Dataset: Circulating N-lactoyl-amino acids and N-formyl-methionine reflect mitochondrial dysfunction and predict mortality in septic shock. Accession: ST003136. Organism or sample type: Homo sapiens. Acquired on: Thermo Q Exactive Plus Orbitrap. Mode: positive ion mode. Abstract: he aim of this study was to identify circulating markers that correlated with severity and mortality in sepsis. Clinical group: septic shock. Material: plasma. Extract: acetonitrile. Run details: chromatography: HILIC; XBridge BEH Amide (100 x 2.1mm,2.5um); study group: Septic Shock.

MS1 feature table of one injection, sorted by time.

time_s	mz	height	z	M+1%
260	224.100	2.1e5	-	-
260	125.004	1.9e5	-	-
260	618.385	1.6e5	-	-
260	263.139	1.6e5	-	-
260	223.107	1.6e5	-	-
260	368.048	1.4e5	-	-
260	167.027	1.2e5	-	-
260	298.165	1.2e5	-	-
260	184.528	1.0e5	-	-
260	156.022	9.8e4	-	-
260	179.045	9.7e4	-	-
260	558.289	9.4e4	-	-
260	188.176	8.1e4	-	-
260	198.525	7.1e4	-	-
260	454.096	6.7e4	-	-
260	539.184	6.6e4	-	-
260	161.038	6.0e4	-	-
261	242.100	6.8e5	-	-
261	403.320	4.6e5	1	26
261	615.373	4.1e5	1	41
261	385.310	4.0e5	1	32
261	244.064	3.9e5	-	-
261	519.088	2.7e5	1	24
261	96.081	2.4e5	-	-
261	543.280	2.2e5	1	35
261	400.269	2.0e5	-	-
261	597.363	2.0e5	1	42
261	210.021	1.8e5	-	-
261	71.060	1.2e5	-	-
261	347.221	1.2e5	-	-
261	329.211	1.2e5	-	-
261	268.079	1.1e5	-	-
261	377.192	1.0e5	-	-
261	224.115	9.5e4	-	-
261	289.060	9.1e4	-	-
261	193.082	8.8e4	-	-
261	551.209	8.8e4	-	-
261	103.039	6.3e4	-	-
261	449.155	6.3e4	-	-
261	367.299	6.1e4	-	-
263	159.113	1.0e6	1	7
263	304.161	1.0e6	1	12
263	632.400	5.5e5	1	44
263	226.128	4.0e5	-	-
263	163.096	3.0e5	-	-
263	158.129	1.7e5	-	-
263	340.196	1.4e5	-	-
263	215.064	1.2e5	-	-
263	561.341	1.1e5	-	-
263	579.351	8.7e4	-	-
263	301.049	8.7e4	-	-
263	421.331	8.1e4	-	-
263	200.092	7.6e4	-	-
263	151.075	6.1e4	-	-
264	267.059	9.2e5	1	9
264	451.155	4.9e5	1	14
264	637.355	3.2e5	1	37
264	247.105	2.3e5	-	-
264	258.097	2.2e5	-	-
264	135.044	2.0e5	-	-
264	243.134	1.9e5	-	-
264	746.468	1.7e5	1	41
264	472.085	8.1e4	-	-
264	289.040	8.0e4	-	-
264	160.097	6.7e4	-	-
264	434.129	6.2e4	-	-
265	268.090	1.2e6	1	10
265	456.111	7.9e5	1	18
265	598.087	4.9e5	1	26
265	171.113	4.5e5	-	-
265	479.242	4.2e5	1	21
265	274.165	3.3e5	-	-
265	284.064	2.4e5	-	-
265	604.108	2.2e5	-	-
265	463.283	2.1e5	-	-
265	152.071	2.0e5	-	-
265	565.223	1.7e5	-	-
265	279.134	1.4e5	-	-
265	172.083	1.2e5	-	-
265	604.333	9.6e4	-	-
265	561.072	7.9e4	-	-
265	141.066	7.8e4	-	-
265	857.801	7.7e4	-	-
265	175.053	6.2e4	-	-
265	243.074	5.9e4	-	-
265	620.068	5.8e4	-	-
266	221.045	9.9e5	-	-
266	158.081	9.4e5	-	-
266	348.238	7.3e5	1	19
266	188.128	6.8e5	1	12
266	275.123	4.9e5	1	13
266	906.940	4.8e5	1	28
266	132.097	4.1e5	-	-
266	156.065	3.8e5	-	-
266	140.070	3.4e5	-	-
266	176.066	1.9e5	-	-
266	125.071	1.9e5	-	-
266	174.076	1.8e5	-	-
266	98.060	1.8e5	-	-
266	297.105	1.8e5	-	-
